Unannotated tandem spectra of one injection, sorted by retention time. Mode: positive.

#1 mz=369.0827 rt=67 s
strong (>30%): 193.0502
medium (5-30%): 130.0661 145.0283 162.0555 176.0680 177.0552 190.0492 194.0542 194.0804
weak (<5%): 105.0352 192.1064

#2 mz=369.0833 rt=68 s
strong (>30%): 193.0502
medium (5-30%): 130.0639 176.0712 177.0545 190.0487 191.0860 194.0554 194.0808
weak (<5%): 105.0349

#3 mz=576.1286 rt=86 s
strong (>30%): 192.0341 210.0443 228.0535 236.0232 254.0327 272.0456 327.1024 397.0731 415.0809
medium (5-30%): 174.0218 218.0127 255.0385 345.1119 416.0867

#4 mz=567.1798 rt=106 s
strong (>30%): 303.0744
medium (5-30%): 130.0512 147.0759 259.0760 265.1173 277.0854 287.0991 304.0815 304.1266 305.0750
weak (<5%): 290.1023 567.1801

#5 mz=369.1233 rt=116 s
strong (>30%): 145.0277 177.0551
medium (5-30%): 117.0336 130.0645 141.0154 146.0340 149.0599 176.0718 178.0603 179.0697 193.0522 194.0824 195.0845 195.1114

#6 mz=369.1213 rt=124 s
strong (>30%): 145.0283 177.0547 194.0806
medium (5-30%): 117.0334 130.0646 146.0324 149.0593 149.1095 176.0705 178.0592 193.0488 195.0823
weak (<5%): 147.0420 195.1095

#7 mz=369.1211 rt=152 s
strong (>30%): 177.0549
medium (5-30%): 117.0329 130.0652 145.0276 149.0602 163.0392 176.0708 178.0578 195.0654 195.1090

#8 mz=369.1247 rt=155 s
strong (>30%): 177.0547
medium (5-30%): 130.0650 145.0283 149.0601 163.0375 176.0711 178.0588 195.0659 195.1134
weak (<5%): 117.0328

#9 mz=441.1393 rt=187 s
strong (>30%): 137.0596
medium (5-30%): 125.0601 129.0555 138.0641 151.0754 169.1234 265.1047
weak (<5%): 113.0236 141.0164 141.1271 203.1084 266.0786 267.1220

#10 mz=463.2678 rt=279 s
strong (>30%): 209.1174 251.1281
medium (5-30%): 210.1208 252.1308

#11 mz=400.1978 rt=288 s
strong (>30%): 161.1331
medium (5-30%): 105.0714 113.0226 162.1365 271.1562 398.3416
weak (<5%): 141.0190 147.0805 165.0922

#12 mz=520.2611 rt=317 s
strong (>30%): 343.2238
medium (5-30%): 95.0864 141.0210 217.0288 325.2184 326.2177 341.2131 344.2290

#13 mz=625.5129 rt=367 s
strong (>30%): 324.2518 622.0296 623.0319
medium (5-30%): 325.2554 477.9916 540.0043
weak (<5%): 558.0171

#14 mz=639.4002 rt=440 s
strong (>30%): 105.0692
medium (5-30%): 89.0609 106.0734 121.0608 131.0864 133.0857 175.1000 177.1118 225.1254 251.1437 252.1463 329.1964 353.1935 373.2184

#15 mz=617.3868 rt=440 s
strong (>30%): 105.0703 477.9897 540.0027 558.0147
medium (5-30%): 106.0742 133.0844 177.1123 225.1262 251.1445 393.9727 413.9756 415.9744 455.9874 475.9951

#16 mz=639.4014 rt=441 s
strong (>30%): 105.0695
medium (5-30%): 89.0607 106.0756 133.0851 147.0790 177.1108 251.1421 327.1769 329.1910
weak (<5%): 253.1571

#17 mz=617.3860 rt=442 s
strong (>30%): 105.0700 540.0066 558.0167
medium (5-30%): 89.0606 133.0851 225.1274 251.1413 393.9722 413.9791 415.9734 455.9866 457.9831 475.9929 477.9894

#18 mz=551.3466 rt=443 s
strong (>30%): 105.0696
medium (5-30%): 106.0742 133.0844 177.1107 225.1262 251.1434
weak (<5%): 87.0455

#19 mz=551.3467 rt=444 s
strong (>30%): 105.0700
medium (5-30%): 89.0589 103.0550 106.0732 133.0850 251.1377 253.1599 329.1884
weak (<5%): 373.2167

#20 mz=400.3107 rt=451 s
strong (>30%): 165.0900 400.3131
medium (5-30%): 121.0654 133.0834 166.0898 233.1941 271.1492

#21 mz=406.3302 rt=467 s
strong (>30%): 405.2617 406.3299
medium (5-30%): 406.2623

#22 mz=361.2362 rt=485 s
strong (>30%): 361.2370
medium (5-30%): 91.0559 268.3033 269.3014

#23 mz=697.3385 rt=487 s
strong (>30%): 581.2430 582.2466 637.3058 638.3099 659.2875
medium (5-30%): 337.0236 393.0869 525.1802 526.1857 583.2509 639.3135 660.2917

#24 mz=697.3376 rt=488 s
strong (>30%): 581.2429 637.3044 659.2867
medium (5-30%): 337.0251 393.0870 525.1792 526.1827 582.2465 583.2471 638.3082 660.2870
weak (<5%): 639.3105

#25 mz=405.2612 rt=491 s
strong (>30%): 405.2635
weak (<5%): 293.1371

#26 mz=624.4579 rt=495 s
strong (>30%): 622.0287
medium (5-30%): 89.0598 133.0857 177.1127 477.9892 540.0057

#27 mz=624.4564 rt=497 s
strong (>30%): 622.0292
medium (5-30%): 477.9882 540.0063
weak (<5%): 133.0860

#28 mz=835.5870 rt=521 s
strong (>30%): 89.0601 133.0869 177.1130
medium (5-30%): 102.0685 117.0902 124.0786 144.0798 146.0912 155.0989 175.0984 178.1161 221.1416 309.1904 835.5885

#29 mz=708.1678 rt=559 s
strong (>30%): 708.1706
medium (5-30%): 123.0404 177.0979 181.0820 285.0114 299.0623 301.0550 345.1531 357.0684 358.0706 360.0249 374.0938 705.4010

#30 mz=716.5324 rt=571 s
strong (>30%): 264.2694
medium (5-30%): 137.0584 252.2707 253.2761 265.2693 282.2805 283.2825 518.4942 519.4986 520.5010 536.4981 575.5010 576.5064 698.5592

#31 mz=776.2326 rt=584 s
strong (>30%): 299.0625 355.0703 359.0282 371.1027
medium (5-30%): 223.0647 281.0525 285.0099 300.0640 356.0701 357.0665 360.0300 372.1030 373.0941 429.0896

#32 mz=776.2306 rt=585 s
strong (>30%): 223.0638 299.0618 355.0694 356.0695 359.0275 371.1020 429.0887
medium (5-30%): 225.0443 285.0069 300.0629 341.0175 357.0677 360.0287 372.1006

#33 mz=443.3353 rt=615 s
strong (>30%): 443.3343
medium (5-30%): 114.0675 121.0622 123.0432 123.0781 165.0904 181.0845 233.1937 277.2161 315.1782
weak (<5%): 133.0862 147.0802 179.0643 209.1180

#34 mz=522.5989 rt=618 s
strong (>30%): 522.5991
medium (5-30%): 89.0603 133.0857 181.0837
weak (<5%): 99.0461 114.0671 193.0795 212.0989 223.0923 237.1114 251.1263 270.3154

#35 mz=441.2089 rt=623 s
strong (>30%): 89.0596 121.0664 123.0420 123.0777 133.0855 165.0909 197.0795 237.1118 315.1795
medium (5-30%): 137.0982 137.1339 193.0845 251.1259 321.1365

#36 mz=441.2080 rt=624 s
strong (>30%): 89.0582 123.0434 133.0842 165.0899 179.0703 181.0840 209.0831 233.1908 239.1487 315.1806
medium (5-30%): 153.0508 223.0949 235.0916 251.1255

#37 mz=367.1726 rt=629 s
strong (>30%): 114.0654 121.1018 123.0389 137.0597 149.0569 324.3254 367.1740

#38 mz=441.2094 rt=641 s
strong (>30%): 89.0595 121.0648 123.0380 123.0798 133.0851 137.0569 165.0894 177.0875 223.0891 237.1128 251.1256 277.2201 315.1796 439.2363

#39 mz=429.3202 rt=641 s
strong (>30%): 429.3194
medium (5-30%): 121.0646 123.0413 137.0570 137.0968 219.1362 237.1173 427.2799

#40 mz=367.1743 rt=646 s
strong (>30%): 121.0634 123.0422 237.1082

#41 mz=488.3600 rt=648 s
strong (>30%): 488.3625
medium (5-30%): 109.1009 114.0642 137.0966 209.0807 251.0951 255.1272 360.2094 471.3274

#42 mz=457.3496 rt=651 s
strong (>30%): 457.3498
medium (5-30%): 111.0455 123.0428 181.0836 195.0971 209.0826 223.0959 237.1145 255.1205

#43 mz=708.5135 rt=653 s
strong (>30%): 495.2667 551.3289 552.3328 607.3923 608.3961 663.4558 664.4599
medium (5-30%): 439.2039 496.2706 497.2738 553.3354 609.3954 665.4603 708.5139

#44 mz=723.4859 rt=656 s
strong (>30%): 495.2658 551.3287 607.3900 663.4529 685.4352 686.4387
medium (5-30%): 439.2042 496.2692 552.3318 608.3950 664.4588

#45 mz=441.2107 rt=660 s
strong (>30%): 89.0611 121.1029 123.0409 133.0848 137.0573 179.0680 181.0821 195.0986 211.0912 233.1936 237.1105 439.2276
medium (5-30%): 121.0628 177.0932

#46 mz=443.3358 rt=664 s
strong (>30%): 443.3345
medium (5-30%): 121.0640 123.0403 123.0793 165.0907 233.1937 315.1822 441.2063
weak (<5%): 114.0653 133.0888 147.0815 237.1086 255.1184 261.1360

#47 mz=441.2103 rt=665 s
strong (>30%): 89.0605 123.0428 133.0842 181.0824 221.1146 239.1528 439.1942
medium (5-30%): 97.0639 137.0586 163.0710 165.0915 237.1106 253.1370 315.1867

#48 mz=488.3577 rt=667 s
strong (>30%): 488.3611
medium (5-30%): 123.0811 179.1071 235.1313

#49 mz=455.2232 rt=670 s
strong (>30%): 121.0633 123.0421 137.0551 151.0733 181.0837 195.0985 293.1348 295.1519 453.1989 455.2267

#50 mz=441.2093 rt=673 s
strong (>30%): 121.0650 123.0403 133.0873 137.0580 137.0968 165.0502 181.0845 191.0672 209.0766 223.0940 237.1057 253.1059 277.2154 315.1787

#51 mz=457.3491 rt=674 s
strong (>30%): 457.3510
medium (5-30%): 123.0401 137.0555 163.0762 181.0835 197.0795 209.0761 211.0953 355.1984 455.2254
weak (<5%): 165.0522

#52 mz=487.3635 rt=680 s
strong (>30%): 487.3607
medium (5-30%): 123.0445 165.0923 209.1138 237.1075

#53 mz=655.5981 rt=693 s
strong (>30%): 655.6006
medium (5-30%): 133.0868
weak (<5%): 89.0605 123.0437 137.0563 179.0643 193.0834 237.1085 283.1135 335.1745 369.1768 653.3548

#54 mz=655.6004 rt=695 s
strong (>30%): 655.5998
medium (5-30%): 123.0446 137.0580
weak (<5%): 89.0542 253.1073 265.1063 307.1545 653.3699

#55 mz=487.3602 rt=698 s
strong (>30%): 487.3596
medium (5-30%): 237.1172
weak (<5%): 197.0789 209.0775 223.0936 281.1447

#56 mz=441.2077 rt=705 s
strong (>30%): 121.0635 123.0410 181.0793 197.0793 235.1302 237.1088 439.2009
medium (5-30%): 124.0446 133.0883 151.0738 195.0993 233.1911 277.2104 311.1521

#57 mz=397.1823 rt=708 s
strong (>30%): 121.0642 165.0902 223.0948 271.1511
medium (5-30%): 123.0413 133.0843 153.0529 207.0984 209.0779 283.1112

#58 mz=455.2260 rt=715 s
strong (>30%): 123.0404 179.0682 181.0845 183.0609 195.0993 209.0768 237.1099 251.1272 267.1202 309.1714 453.2029 453.2641
medium (5-30%): 121.0634 207.1014

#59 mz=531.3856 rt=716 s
strong (>30%): 531.3883
medium (5-30%): 123.0413 137.0584 181.0841 197.0804 211.0955 235.1320 251.1338 529.2592 529.4180
weak (<5%): 133.0853 137.0993 277.2139

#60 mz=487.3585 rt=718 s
strong (>30%): 487.3618
medium (5-30%): 123.0408 137.0576 233.1895 255.1162
weak (<5%): 181.0816 193.0848 223.0975 237.1086 485.2791

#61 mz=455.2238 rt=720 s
strong (>30%): 123.0403 165.0898 181.0828 193.0817 197.0784 209.0803 221.1177 237.1064 255.1185 281.1350 325.1625 452.3088 453.2302 455.2236

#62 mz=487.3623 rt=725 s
strong (>30%): 487.3625
medium (5-30%): 123.0424 137.0588 163.0749 197.0772 265.1068
weak (<5%): 181.0860 221.1174 223.0949 337.1945

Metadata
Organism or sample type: Homo sapiens
Instrument: maXis
Treatment: storage in fridge for 24 hours
Material: urine
Dataset: Urine Storage Study 5.16.22
